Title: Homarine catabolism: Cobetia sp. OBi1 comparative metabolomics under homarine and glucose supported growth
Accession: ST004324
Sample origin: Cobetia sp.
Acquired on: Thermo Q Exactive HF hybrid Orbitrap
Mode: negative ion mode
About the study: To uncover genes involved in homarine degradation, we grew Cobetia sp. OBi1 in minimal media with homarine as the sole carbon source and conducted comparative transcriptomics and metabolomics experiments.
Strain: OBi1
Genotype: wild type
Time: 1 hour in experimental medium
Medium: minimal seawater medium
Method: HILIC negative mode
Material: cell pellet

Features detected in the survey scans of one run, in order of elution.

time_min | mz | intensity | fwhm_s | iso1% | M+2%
0.10 | 118.926 | 8.3e4 | 6 | - | -
0.10 | 115.014 | 7.5e4 | 13 | - | -
0.10 | 127.050 | 7.3e4 | 5 | - | -
0.10 | 146.072 | 6.8e4 | 5 | - | -
0.11 | 61.017 | 1.9e5 | 8 | - | -
0.11 | 61.115 | 1.6e5 | 27 | - | -
0.11 | 162.959 | 7.7e4 | 3 | - | -
0.11 | 212.237 | 6.8e4 | 7 | - | -
0.11 | 116.034 | 6.5e4 | 8 | - | -
0.11 | 156.940 | 6.4e4 | 5 | - | -
0.11 | 61.027 | 6.4e4 | 22 | - | -
0.11 | 122.967 | 4.9e4 | 12 | - | -
0.13 | 121.029 | 2.4e5 | 12 | - | -
0.13 | 98.955 | 2.2e5 | 8 | - | -
0.13 | 165.019 | 1.5e5 | 8 | - | -
0.13 | 283.639 | 1.2e5 | 23 | - | -
0.13 | 283.629 | 8.8e4 | 20 | - | -
0.13 | 142.050 | 8.6e4 | 6 | - | -
0.13 | 181.937 | 8.3e4 | 5 | - | -
0.13 | 101.035 | 6.8e4 | 6 | - | -
0.13 | 144.991 | 4.3e4 | 5 | - | -
0.15 | 112.014 | 1.4e5 | 24 | - | -
0.15 | 129.018 | 6.7e4 | 18 | - | -
0.16 | 128.009 | 1.9e5 | 22 | - | -
0.16 | 98.966 | 8.6e4 | 5 | - | -
0.16 | 81.963 | 5.8e4 | 13 | - | -
0.18 | 103.039 | 9.8e4 | 70 | - | -
0.18 | 127.039 | 4.5e4 | 44 | - | -
0.20 | 100.039 | 2.1e5 | 49 | - | -
0.20 | 130.930 | 8.8e4 | 44 | - | -
0.20 | 105.018 | 6.2e4 | 32 | - | -
0.20 | 117.066 | 5.1e4 | 19 | - | -
0.20 | 93.019 | 4.9e4 | 11 | - | -
0.20 | 258.081 | 3.8e4 | 7 | - | -
0.20 | 152.035 | 3.2e4 | 58 | - | -
0.21 | 132.928 | 5.0e4 | 39 | - | -
0.21 | 281.249 | 4.9e4 | 21 | - | -
0.21 | 109.941 | 4.2e4 | 79 | - | -
0.21 | 257.239 | 2.8e4 | 49 | - | -
0.23 | 212.132 | 1.1e5 | 17 | - | -
0.23 | 129.030 | 4.6e4 | 31 | - | -
0.24 | 145.013 | 7.1e4 | 85 | - | -
0.26 | 144.007 | 4.9e4 | 31 | - | -
0.26 | 158.016 | 4.4e4 | 29 | - | -
0.26 | 111.044 | 4.1e4 | 11 | - | -
0.26 | 170.027 | 2.9e4 | 9 | - | -
0.28 | 143.034 | 3.0e4 | 11 | - | -
0.28 | 84.027 | 2.9e4 | 20 | - | -
0.30 | 85.040 | 2.6e4 | 11 | - | -
0.31 | 114.002 | 4.7e4 | 13 | - | -
0.31 | 337.331 | 3.6e4 | 15 | - | -
0.33 | 212.016 | 8.2e4 | 8 | - | -
0.33 | 87.027 | 3.3e4 | 20 | - | -
0.35 | 108.019 | 6.8e4 | 26 | - | -
0.35 | 173.046 | 4.4e4 | 7 | - | -
0.35 | 159.011 | 3.4e4 | 20 | - | -
0.38 | 90.009 | 9.7e4 | 7 | - | -
0.38 | 93.008 | 8.6e4 | 7 | - | -
0.38 | 190.073 | 5.4e4 | 21 | - | -
0.38 | 127.014 | 4.1e4 | 7 | - | -
0.38 | 119.035 | 2.8e4 | 13 | - | -
0.40 | 61.002 | 1.2e5 | 5 | - | -
0.40 | 250.145 | 3.6e4 | 47 | - | -
0.40 | 165.077 | 3.4e4 | 24 | - | -
0.41 | 212.019 | 5.6e4 | 11 | - | -
0.41 | 157.086 | 3.4e4 | 33 | - | -
0.41 | 216.089 | 2.8e4 | 14 | - | -
0.41 | 250.037 | 2.7e4 | 29 | - | -
0.43 | 150.066 | 1.0e5 | 16 | - | -
0.43 | 212.134 | 5.8e4 | 9 | - | -
0.43 | 61.027 | 4.7e4 | 11 | - | -
0.43 | 98.035 | 3.5e4 | 19 | - | -
0.45 | 76.987 | 1.7e5 | 17 | - | -
0.45 | 104.024 | 3.2e4 | 11 | - | -
0.47 | 93.020 | 3.4e4 | 14 | - | -
0.47 | 166.957 | 3.0e4 | 34 | - | -
0.47 | 81.963 | 2.9e4 | 6 | - | -
0.48 | 241.218 | 3.5e4 | 54 | - | -
0.50 | 81.045 | 1.7e5 | 17 | - | -
0.50 | 121.051 | 1.7e5 | 4 | - | -
0.50 | 149.046 | 6.7e4 | 10 | - | -
0.50 | 162.078 | 4.8e4 | 18 | - | -
0.50 | 112.003 | 4.4e4 | 16 | - | -
0.50 | 148.062 | 4.1e4 | 7 | - | -
0.50 | 146.035 | 3.8e4 | 13 | - | -
0.50 | 133.040 | 2.9e4 | 8 | - | -
0.52 | 145.051 | 1.9e5 | 17 | - | -
0.52 | 163.062 | 1.4e5 | 16 | - | -
0.52 | 135.055 | 3.6e4 | 16 | - | -
0.52 | 124.039 | 3.3e4 | 20 | - | -
0.52 | 123.067 | 3.1e4 | 14 | - | -
0.53 | 61.036 | 5.0e4 | 19 | - | -
0.53 | 156.066 | 2.8e4 | 7 | - | -
0.57 | 164.082 | 2.9e4 | 10 | - | -
0.58 | 227.202 | 1.0e5 | 46 | - | -
0.58 | 146.045 | 3.1e4 | 14 | - | -
0.60 | 117.055 | 3.9e4 | 33 | - | -
0.63 | 143.034 | 3.3e4 | 21 | - | -
0.63 | 227.195 | 3.2e4 | 6 | - | -
0.63 | 211.062 | 3.2e4 | 7 | - | -
0.67 | 159.011 | 3.1e4 | 17 | - | -
0.69 | 76.987 | 1.9e5 | 6 | - | -
0.70 | 248.080 | 1.1e5 | 37 | 34 | -
0.70 | 227.190 | 3.8e4 | 10 | - | -
0.70 | 171.102 | 3.3e4 | 17 | - | -
0.70 | 172.007 | 2.8e4 | 13 | - | -
0.77 | 337.331 | 2.7e4 | 18 | - | -
0.79 | 185.154 | 3.2e4 | 46 | - | -
0.79 | 285.271 | 3.0e4 | 31 | - | -
0.82 | 76.987 | 1.0e5 | 5 | - | -
0.82 | 85.040 | 3.4e4 | 49 | - | -
0.84 | 311.169 | 1.3e5 | 430 | - | -
0.84 | 236.124 | 2.7e4 | 11 | - | -
0.87 | 61.017 | 1.1e5 | 10 | - | -
0.89 | 105.045 | 2.1e5 | 8 | - | -
0.89 | 130.040 | 1.9e5 | 5 | - | -
0.89 | 133.051 | 1.9e5 | 7 | - | -
0.89 | 159.067 | 1.7e5 | 5 | - | -
0.89 | 171.067 | 1.5e5 | 4 | - | -
0.89 | 212.131 | 1.1e5 | 8 | - | -
0.89 | 61.115 | 1.1e5 | 6 | - | -
0.89 | 119.060 | 6.7e4 | 6 | - | -
0.89 | 144.056 | 6.4e4 | 17 | - | -
0.89 | 185.082 | 5.8e4 | 4 | - | -
0.89 | 165.077 | 5.4e4 | 24 | - | -
0.89 | 146.097 | 4.8e4 | 27 | - | -
0.89 | 187.062 | 4.6e4 | 27 | - | -
0.89 | 164.082 | 3.7e4 | 10 | - | -
0.89 | 114.055 | 3.4e4 | 14 | - | -
0.89 | 156.056 | 3.1e4 | 5 | - | -
0.89 | 61.009 | 3.0e4 | 29 | - | -
0.89 | 224.038 | 2.8e4 | 35 | - | -
0.89 | 219.175 | 2.7e4 | 26 | - | -
0.91 | 121.051 | 2.4e5 | 7 | - | -
0.91 | 110.035 | 2.3e5 | 7 | - | -
0.91 | 95.024 | 2.2e5 | 22 | - | -
0.91 | 136.051 | 2.1e5 | 7 | - | -
0.91 | 163.062 | 1.9e5 | 7 | - | -
0.91 | 81.045 | 1.9e5 | 23 | - | -
0.91 | 124.051 | 1.9e5 | 7 | - | -
0.91 | 66.009 | 1.8e5 | 9 | - | -
0.91 | 118.040 | 1.6e5 | 7 | - | -
0.91 | 131.036 | 1.5e5 | 9 | - | -
0.91 | 138.066 | 1.5e5 | 7 | - | -
0.91 | 97.040 | 1.5e5 | 24 | - | -
0.91 | 157.051 | 1.4e5 | 11 | - | -
0.91 | 122.035 | 1.4e5 | 7 | - | -
0.91 | 177.078 | 1.4e5 | 8 | - | -
0.91 | 134.035 | 1.3e5 | 8 | - | -
0.91 | 150.066 | 1.3e5 | 24 | - | -
0.91 | 96.056 | 1.3e5 | 7 | - | -
0.91 | 108.019 | 1.2e5 | 5 | - | -
0.91 | 147.067 | 1.2e5 | 8 | - | -
0.91 | 121.040 | 1.2e5 | 8 | - | -
0.91 | 186.078 | 1.2e5 | 7 | - | -
0.91 | 175.062 | 1.0e5 | 7 | - | -
0.91 | 108.056 | 9.9e4 | 7 | - | -
0.91 | 107.024 | 9.8e4 | 13 | - | -
0.91 | 173.083 | 9.4e4 | 6 | - | -
0.91 | 134.071 | 9.2e4 | 6 | - | -
0.91 | 74.024 | 8.4e4 | 11 | - | -
0.91 | 162.067 | 8.3e4 | 8 | - | -
0.91 | 146.071 | 8.1e4 | 6 | - | -
0.91 | 67.029 | 8.0e4 | 12 | - | -
0.91 | 162.078 | 7.9e4 | 8 | - | -
0.91 | 93.008 | 7.7e4 | 44 | - | -
0.91 | 104.024 | 7.6e4 | 14 | - | -
0.91 | 93.020 | 7.6e4 | 8 | - | -
0.91 | 172.062 | 7.5e4 | 15 | - | -
0.91 | 283.629 | 6.5e4 | 34 | - | -
0.91 | 190.073 | 6.4e4 | 23 | - | -
0.91 | 198.078 | 6.4e4 | 16 | - | -
0.91 | 123.067 | 5.5e4 | 8 | - | -
0.91 | 161.082 | 5.4e4 | 25 | - | -
0.91 | 174.078 | 5.1e4 | 9 | - | -
0.91 | 116.024 | 4.8e4 | 15 | - | -
0.91 | 202.073 | 4.8e4 | 9 | - | -
0.91 | 148.062 | 4.8e4 | 9 | - | -
0.91 | 227.185 | 4.8e4 | 14 | - | -
0.91 | 188.057 | 4.7e4 | 8 | - | -
0.91 | 216.089 | 4.3e4 | 20 | - | -
0.91 | 94.040 | 4.0e4 | 10 | - | -
0.91 | 151.062 | 3.9e4 | 8 | - | -
0.91 | 183.067 | 3.7e4 | 10 | - | -
0.91 | 96.019 | 3.7e4 | 8 | - | -
0.91 | 109.051 | 3.4e4 | 7 | - | -
0.91 | 84.044 | 3.2e4 | 18 | - | -
0.91 | 138.030 | 3.1e4 | 14 | - | -
0.91 | 215.081 | 3.0e4 | 8 | - | -
0.91 | 135.035 | 2.9e4 | 45 | - | -
0.91 | 160.949 | 2.7e4 | 25 | - | -
0.92 | 212.016 | 7.9e4 | 11 | - | -
0.92 | 61.002 | 6.4e4 | 9 | - | -
0.94 | 164.046 | 4.5e4 | 10 | - | -
0.94 | 140.046 | 4.0e4 | 36 | - | -
0.94 | 135.055 | 3.9e4 | 22 | - | -
0.94 | 160.051 | 3.5e4 | 12 | - | -
0.94 | 135.030 | 3.4e4 | 10 | - | -
0.94 | 103.998 | 3.0e4 | 10 | - | -
0.94 | 91.980 | 2.7e4 | 9 | - | -
0.96 | 96.969 | 1.1e5 | 145 | - | -
0.96 | 212.019 | 7.8e4 | 19 | - | -
0.96 | 98.035 | 5.5e4 | 23 | - | -
0.96 | 61.026 | 5.3e4 | 24 | - | -
0.96 | 152.046 | 4.9e4 | 22 | - | -
0.96 | 63.961 | 4.6e4 | 18 | - | -
0.96 | 98.966 | 4.2e4 | 102 | - | -
0.96 | 211.063 | 2.7e4 | 14 | - | -
0.96 | 120.019 | 2.7e4 | 12 | - | -
0.97 | 269.249 | 2.8e4 | 23 | - | -
0.99 | 167.057 | 9.3e4 | 257 | - | -
0.99 | 227.178 | 4.4e4 | 14 | - | -
1.01 | 112.003 | 3.2e4 | 42 | - | -
1.01 | 326.188 | 2.9e4 | 6 | - | -
1.02 | 212.132 | 7.1e4 | 50 | - | -
1.04 | 113.060 | 2.9e4 | 11 | - | -
1.04 | 215.082 | 2.9e4 | 8 | - | -
1.06 | 61.027 | 6.0e4 | 24 | - | -
1.06 | 84.027 | 3.4e4 | 10 | - | -
1.06 | 63.991 | 3.2e4 | 15 | - | -
1.06 | 185.010 | 3.0e4 | 9 | - | -
1.07 | 221.154 | 9.1e4 | 129 | - | -
1.07 | 157.011 | 7.1e4 | 36 | - | -
1.07 | 294.180 | 3.3e4 | 16 | - | -
1.07 | 198.022 | 3.2e4 | 38 | - | -
1.07 | 165.040 | 2.8e4 | 4 | - | -
1.09 | 189.077 | 7.8e4 | 5 | - | -
1.09 | 200.094 | 4.1e4 | 7 | - | -
1.09 | 185.082 | 4.0e4 | 12 | - | -
1.09 | 206.046 | 3.8e4 | 74 | - | -
1.09 | 80.916 | 3.3e4 | 41 | - | -
1.09 | 172.007 | 3.0e4 | 8 | - | -
1.09 | 150.030 | 2.7e4 | 13 | - | -
1.11 | 148.051 | 1.5e5 | 13 | - | -
1.11 | 149.046 | 6.8e4 | 27 | - | -
1.11 | 133.040 | 3.6e4 | 15 | - | -
1.11 | 146.035 | 3.0e4 | 9 | - | -
1.13 | 76.987 | 2.2e5 | 13 | - | -
1.13 | 69.008 | 8.4e4 | 13 | - | -
1.13 | 107.037 | 3.8e4 | 29 | - | -
1.14 | 154.086 | 1.2e5 | 138 | - | -
1.16 | 325.184 | 1.5e5 | 382 | - | -
1.16 | 76.003 | 7.3e4 | 13 | - | -
1.16 | 257.239 | 3.4e4 | 41 | - | -
1.18 | 227.173 | 4.2e4 | 13 | - | -
1.18 | 160.062 | 3.7e4 | 27 | - | -
1.18 | 132.928 | 3.5e4 | 65 | - | -
1.18 | 108.039 | 3.4e4 | 7 | - | -
1.18 | 139.975 | 3.1e4 | 20 | - | -
1.18 | 213.186 | 3.0e4 | 36 | - | -
1.21 | 61.998 | 1.3e5 | 55 | - | -
1.21 | 234.932 | 4.3e4 | 20 | - | -
1.21 | 236.124 | 3.0e4 | 7 | - | -
1.23 | 174.961 | 2.7e4 | 21 | - | -
1.26 | 61.027 | 4.7e4 | 19 | - | -
1.28 | 285.271 | 4.1e4 | 34 | - | -
1.28 | 215.082 | 2.7e4 | 9 | - | -
1.30 | 123.019 | 3.3e4 | 30 | - | -
1.30 | 337.331 | 3.2e4 | 20 | - | -
1.30 | 414.876 | 2.8e4 | 7 | - | -
1.30 | 94.962 | 2.7e4 | 67 | - | -
1.31 | 103.014 | 3.8e4 | 31 | - | -
1.31 | 241.217 | 3.4e4 | 30 | - | -
1.31 | 198.022 | 2.7e4 | 6 | - | -
1.33 | 187.061 | 2.8e4 | 10 | - | -
1.36 | 745.503 | 1.2e5 | 6 | 38 | -
1.36 | 159.011 | 3.1e4 | 10 | - | -
1.38 | 733.502 | 2.1e5 | 6 | 63 | -
1.38 | 719.487 | 1.7e5 | 5 | 45 | -
1.38 | 235.121 | 1.4e5 | 283 | 16 | -
1.38 | 759.518 | 7.3e4 | 5 | 51 | -
1.38 | 773.534 | 6.7e4 | 6 | - | -
1.38 | 198.954 | 3.3e4 | 60 | - | -
1.38 | 326.188 | 2.9e4 | 80 | - | -
1.40 | 317.140 | 3.6e4 | 5 | - | -
1.40 | 248.582 | 3.3e4 | 25 | - | -
1.41 | 227.168 | 3.5e4 | 14 | - | -
1.43 | 688.493 | 7.6e4 | 7 | 34 | -
1.43 | 714.508 | 6.2e4 | 6 | 45 | -
1.43 | 295.264 | 5.7e4 | 6 | - | -
1.43 | 184.984 | 4.4e4 | 7 | - | -
1.43 | 239.067 | 3.8e4 | 6 | - | -
1.45 | 281.249 | 1.1e5 | 10 | - | -
1.45 | 239.060 | 7.9e4 | 7 | - | -
1.45 | 253.217 | 5.0e4 | 10 | - | -
1.45 | 728.524 | 4.8e4 | 5 | - | -
1.45 | 313.079 | 4.3e4 | 9 | - | -
1.45 | 223.028 | 4.2e4 | 9 | - | -
1.45 | 702.507 | 3.4e4 | 5 | - | -
1.45 | 447.135 | 3.3e4 | 9 | - | -
1.45 | 868.511 | 3.0e4 | 6 | - | -
1.45 | 185.010 | 2.8e4 | 13 | - | -
1.45 | 277.145 | 2.7e4 | 16 | - | -
1.47 | 165.040 | 1.3e5 | 6 | - | -
1.47 | 433.752 | 8.8e4 | 8 | 50 | -
1.47 | 251.096 | 8.5e4 | 6 | - | -
1.47 | 420.744 | 8.1e4 | 8 | 40 | -
1.47 | 427.752 | 6.2e4 | 6 | - | -
1.47 | 267.233 | 5.5e4 | 11 | - | -
1.47 | 440.760 | 3.4e4 | 8 | - | -
1.48 | 168.989 | 7.3e4 | 5 | - | -
1.48 | 224.056 | 3.9e4 | 5 | - | -
1.50 | 293.176 | 2.2e5 | 12 | 20 | -
1.50 | 76.987 | 1.7e5 | 7 | - | -
1.50 | 241.145 | 8.8e4 | 7 | - | -
1.50 | 197.154 | 7.7e4 | 8 | - | -
1.50 | 61.002 | 5.7e4 | 10 | - | -
1.50 | 269.212 | 3.0e4 | 7 | - | -
1.50 | 244.001 | 2.8e4 | 8 | - | -
1.52 | 371.077 | 4.2e4 | 6 | - | -
1.52 | 201.149 | 4.1e4 | 11 | - | -
1.52 | 160.948 | 3.1e4 | 18 | - | -
1.52 | 236.105 | 2.7e4 | 6 | - | -
1.53 | 227.164 | 5.9e4 | 15 | - | -
1.53 | 309.171 | 3.5e4 | 6 | - | -
1.53 | 239.129 | 2.7e4 | 6 | - | -
1.55 | 185.154 | 1.5e5 | 8 | - | -
1.57 | 61.115 | 1.5e5 | 14 | - | -
1.57 | 187.133 | 1.1e5 | 9 | - | -
1.57 | 118.992 | 7.9e4 | 5 | - | -
1.57 | 401.088 | 7.0e4 | 9 | - | -
1.57 | 213.149 | 4.2e4 | 11 | - | -
1.57 | 229.145 | 3.9e4 | 8 | - | -
1.57 | 93.000 | 3.0e4 | 28 | - | -
1.58 | 169.123 | 7.1e4 | 6 | - | -
1.58 | 253.145 | 6.5e4 | 8 | - | -
1.58 | 157.011 | 5.6e4 | 11 | - | -
1.58 | 242.052 | 4.6e4 | 26 | - | -
1.58 | 129.038 | 3.1e4 | 25 | - | -
1.58 | 285.207 | 2.8e4 | 8 | - | -
1.60 | 173.118 | 2.4e5 | 7 | - | -
1.60 | 61.027 | 5.9e4 | 21 | - | -
1.60 | 183.138 | 5.4e4 | 8 | - | -
1.60 | 63.961 | 3.1e4 | 5 | - | -
1.62 | 212.017 | 6.4e4 | 47 | - | -
1.62 | 61.005 | 3.9e4 | 15 | - | -
1.62 | 474.286 | 3.8e4 | 14 | - | -
1.64 | 155.107 | 7.1e4 | 8 | - | -
1.65 | 136.051 | 1.8e5 | 15 | - | -
1.65 | 124.051 | 1.5e5 | 15 | - | -
1.65 | 122.035 | 1.5e5 | 5 | - | -
1.65 | 65.997 | 1.1e5 | 15 | - | -
1.65 | 107.024 | 1.1e5 | 20 | - | -
1.65 | 108.019 | 9.4e4 | 9 | - | -
1.65 | 221.082 | 6.2e4 | 6 | - | -
1.65 | 84.019 | 5.8e4 | 34 | - | -
1.65 | 115.014 | 4.5e4 | 69 | - | -
1.65 | 190.073 | 4.4e4 | 20 | - | -
1.65 | 93.020 | 3.5e4 | 13 | - | -
1.65 | 101.034 | 3.5e4 | 76 | - | -
1.65 | 140.046 | 3.5e4 | 23 | - | -
1.65 | 276.932 | 3.3e4 | 28 | - | -
1.65 | 138.030 | 3.2e4 | 12 | - | -
1.65 | 236.953 | 3.0e4 | 24 | - | -
1.65 | 85.040 | 2.7e4 | 35 | - | -
1.65 | 250.037 | 2.7e4 | 12 | - | -
1.67 | 239.140 | 8.5e4 | 113 | - | -
1.67 | 201.113 | 8.4e4 | 7 | - | -
1.67 | 177.091 | 3.5e4 | 14 | - | -
1.67 | 366.035 | 2.8e4 | 30 | - | -
1.69 | 123.901 | 1.1e5 | 123 | - | -
1.69 | 159.102 | 1.1e5 | 7 | - | -
1.69 | 183.004 | 7.9e4 | 7 | - | -
1.69 | 141.091 | 3.9e4 | 18 | - | -
1.70 | 146.097 | 3.3e4 | 37 | - | -
1.72 | 185.118 | 4.7e4 | 14 | - | -
1.72 | 61.008 | 3.6e4 | 15 | - | -
1.72 | 174.961 | 3.1e4 | 9 | - | -
1.74 | 76.987 | 1.5e5 | 7 | - | -
1.74 | 122.035 | 9.2e4 | 9 | - | -
1.74 | 69.008 | 6.2e4 | 25 | - | -
1.74 | 227.160 | 3.9e4 | 13 | - | -
1.74 | 84.044 | 3.1e4 | 25 | - | -
1.76 | 61.017 | 1.2e5 | 21 | - | -
1.76 | 187.097 | 4.6e4 | 11 | - | -
1.76 | 166.014 | 3.0e4 | 15 | - | -
1.77 | 103.039 | 1.2e5 | 37 | - | -
1.77 | 89.013 | 5.3e4 | 12 | - | -
1.77 | 305.082 | 3.8e4 | 26 | - | -
1.77 | 112.003 | 3.0e4 | 27 | - | -
1.81 | 159.067 | 1.0e5 | 15 | - | -
1.81 | 61.036 | 5.2e4 | 88 | - | -
1.81 | 135.055 | 4.0e4 | 25 | - | -
1.81 | 173.046 | 3.8e4 | 23 | - | -
1.81 | 202.073 | 3.6e4 | 10 | - | -
1.81 | 239.106 | 3.1e4 | 5 | - | -
1.81 | 85.998 | 2.8e4 | 24 | - | -
1.82 | 145.051 | 2.5e5 | 8 | - | -
1.82 | 105.045 | 2.2e5 | 9 | - | -
1.82 | 130.040 | 2.1e5 | 6 | - | -
1.82 | 118.040 | 2.0e5 | 5 | - | -
1.82 | 133.051 | 1.9e5 | 6 | - | -
1.82 | 131.035 | 1.7e5 | 10 | - | -
1.82 | 121.051 | 1.6e5 | 15 | - | -
1.82 | 145.086 | 1.6e5 | 6 | - | -
1.82 | 157.051 | 1.6e5 | 8 | - | -
1.82 | 163.062 | 1.5e5 | 15 | - | -
1.82 | 147.067 | 1.4e5 | 8 | - | -
1.82 | 171.067 | 1.3e5 | 6 | - | -
1.82 | 186.078 | 1.2e5 | 8 | - | -
